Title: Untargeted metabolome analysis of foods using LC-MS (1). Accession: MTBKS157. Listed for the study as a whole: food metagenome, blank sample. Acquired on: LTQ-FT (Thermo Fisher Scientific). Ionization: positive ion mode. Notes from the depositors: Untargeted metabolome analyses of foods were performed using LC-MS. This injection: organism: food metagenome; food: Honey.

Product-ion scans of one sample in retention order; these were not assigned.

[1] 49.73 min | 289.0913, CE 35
Product m/z   rel. int.
=======================
    127.003          46
    144.957          10
    169.065           4
    207.994           6
    209.134          14
    223.044           7
    227.126           6
    235.152           7
    243.185           4
    253.157          21
    261.000           5
    271.016         100
    271.876           5
    279.872           5

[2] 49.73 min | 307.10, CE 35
Product m/z   rel. int.
=======================
    144.977          42
    169.033           7
    197.070           7
    207.132           5
    211.043           6
    228.957           4
    240.732           4
    258.800           8
    260.982          18
    266.113           4
    270.212           7
    270.980          25
    289.023         100
    290.183          26

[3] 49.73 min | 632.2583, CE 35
Product m/z   rel. int.
=======================
    452.235           7
    453.398           9
    470.507          48
    471.418         100
    484.194           2
    507.534           2
    543.087           4
    602.413           6
    615.461           8

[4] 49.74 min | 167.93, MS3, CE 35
Product m/z   rel. int.
=======================
    107.969          10
    109.923         100
    122.099           4
    124.111           3
    126.023          77
    127.011          34
    137.958          51
    149.963          65

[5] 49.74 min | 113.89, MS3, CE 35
Product m/z   rel. int.
=======================
     95.953         100

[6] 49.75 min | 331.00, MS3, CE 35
Product m/z   rel. int.
=======================
    111.971          33
    186.817          80
    195.675         100
    313.309          33

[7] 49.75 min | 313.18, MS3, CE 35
Product m/z   rel. int.
=======================
    111.169          69
    127.092          12
    185.095         100
    186.874          22
    227.229          19
    276.953          63
    295.190          31

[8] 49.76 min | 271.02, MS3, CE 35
Product m/z   rel. int.
=======================
    127.021           3
    137.104          12
    145.128           7
    169.208          12
    181.038          36
    193.328           8
    196.980          11
    207.053           5
    209.148         100
    223.016           3
    224.949           7
    234.970           4
    243.138          27
    253.141          50

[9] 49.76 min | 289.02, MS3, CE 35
Product m/z   rel. int.
=======================
    110.998          14
    155.124          11
    170.969          22
    191.058          39
    209.374          26
    217.998          51
    242.839          33
    247.379          28
    261.062          26
    271.278         100

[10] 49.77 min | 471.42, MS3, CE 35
Product m/z   rel. int.
=======================
    220.229          91
    221.086         100
    236.885           5
    238.232          13
    291.179           8
    292.523          18
    308.394          28
    309.358          93
    335.462           5
    372.250          11
    453.788          10
    454.476          62

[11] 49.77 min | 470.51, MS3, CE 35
Product m/z   rel. int.
=======================
    164.048           5
    172.556           3
    220.293         100
    221.187          22
    291.261          20
    292.429          19
    308.388          51
    309.369          40
    333.903           3
    345.918           3
    349.214           8
    453.207           8
    454.376          19

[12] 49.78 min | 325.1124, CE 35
Product m/z   rel. int.
=======================
    144.912           5
    162.847           7
    198.931           3
    212.891           2
    229.108           2
    253.117           4
    258.257           6
    258.877           9
    268.133          64
    269.261          39
    271.021          13
    287.297           4
    288.866         100
    307.223          11

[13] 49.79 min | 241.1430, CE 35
Product m/z   rel. int.
=======================
     96.969           3
    127.034           8
    136.933          10
    138.972           6
    144.948           3
    148.872           5
    164.999           4
    167.097           3
    169.092           3
    179.132          15
    182.989           3
    197.004          82
    205.062          32
    223.141         100

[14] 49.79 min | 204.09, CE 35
Product m/z   rel. int.
=======================
     95.881          18
     96.944           2
    113.996          80
    125.965          18
    126.959           3
    137.960          32
    144.059          13
    145.056           3
    150.006           9
    155.994          19
    167.922         100
    186.085          33

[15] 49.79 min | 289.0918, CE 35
Product m/z   rel. int.
=======================
    126.970          49
    153.111           3
    168.842           6
    181.057           4
    183.015           4
    197.014           7
    199.215           4
    200.164           6
    211.001           4
    227.195          16
    235.012           7
    243.172           6
    252.996          20
    271.094         100

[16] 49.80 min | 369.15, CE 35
Product m/z   rel. int.
=======================
    205.926          15
    207.135          76
    209.093          14
    259.322          10
    279.144          27
    283.344          19
    322.209          12
    323.326          13
    327.134           9
    333.185          26
    334.360          14
    341.228          12
    348.769          10
    351.300         100

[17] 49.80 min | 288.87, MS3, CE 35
Product m/z   rel. int.
=======================
    126.965         100
    223.161          83
    241.104          29
    260.569          40
    271.274          72

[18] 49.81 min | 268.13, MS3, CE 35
Product m/z   rel. int.
=======================
    212.172         100
    252.302          11

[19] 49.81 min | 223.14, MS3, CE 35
Product m/z   rel. int.
=======================
    106.933           5
    127.054          28
    135.269           5
    137.166           6
    149.003          31
    159.177           8
    163.139           8
    165.081          43
    167.106           8
    177.243          35
    179.095           7
    181.110          16
    187.021           4
    205.062         100

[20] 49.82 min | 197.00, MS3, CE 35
Product m/z   rel. int.
=======================
    106.999           3
    109.135           9
    112.876           2
    122.948           4
    133.000          14
    136.822          11
    141.052           8
    150.960           8
    160.999           5
    179.076         100

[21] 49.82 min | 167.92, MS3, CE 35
Product m/z   rel. int.
=======================
    109.943          98
    121.951           7
    123.947           5
    125.041           2
    126.019         100
    126.801          10
    138.076          38
    140.087          11
    149.951          71

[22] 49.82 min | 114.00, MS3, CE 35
Product m/z   rel. int.
=======================
     95.986         100

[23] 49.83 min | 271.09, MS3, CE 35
Product m/z   rel. int.
=======================
    181.197          46
    209.177         100
    253.188          17

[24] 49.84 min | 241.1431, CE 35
Product m/z   rel. int.
=======================
    127.008           7
    137.123           7
    139.112           4
    144.938           4
    148.985           3
    151.086           4
    165.079           4
    167.064           6
    176.961           3
    179.118          13
    185.037           4
    197.022         100
    205.031          33
    223.060          95

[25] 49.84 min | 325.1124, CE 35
Product m/z   rel. int.
=======================
    144.838          13
    162.808          12
    200.976           2
    222.791           2
    241.110           3
    246.794           3
    252.929          11
    268.253          34
    269.260          54
    271.173          23
    273.772           3
    288.242          10
    288.842         100
    307.190          14

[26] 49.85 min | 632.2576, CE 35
Product m/z   rel. int.
=======================
    280.349           3
    289.293           2
    452.413          13
    470.392         100
    496.071           2
    534.296           2
    551.141           5
    612.810           2

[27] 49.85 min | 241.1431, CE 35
Product m/z   rel. int.
=======================
     96.919           5
    126.947           7
    138.002           8
    139.987           5
    141.035           3
    152.006           4
    166.114           6
    168.085           6
    169.999           4
    180.112          18
    196.897          28
    198.061          91
    206.046          41
    224.126         100

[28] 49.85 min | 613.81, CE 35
Product m/z   rel. int.
=======================
    233.382          56
    362.593          47
    451.211          83
    489.339          99
    595.559         100

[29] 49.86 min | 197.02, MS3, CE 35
Product m/z   rel. int.
=======================
    112.890           4
    118.960           4
    122.989           2
    133.010          15
    136.987          14
    141.031          15
    150.883          18
    160.977           3
    167.080           2
    168.993           2
    179.116         100

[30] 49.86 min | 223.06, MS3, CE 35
Product m/z   rel. int.
=======================
     82.864           4
    123.005           3
    126.930          16
    136.980           6
    138.932           7
    149.113          21
    158.869           3
    163.197          17
    165.058          39
    177.141          38
    179.079           7
    181.099          16
    195.137           7
    204.947         100
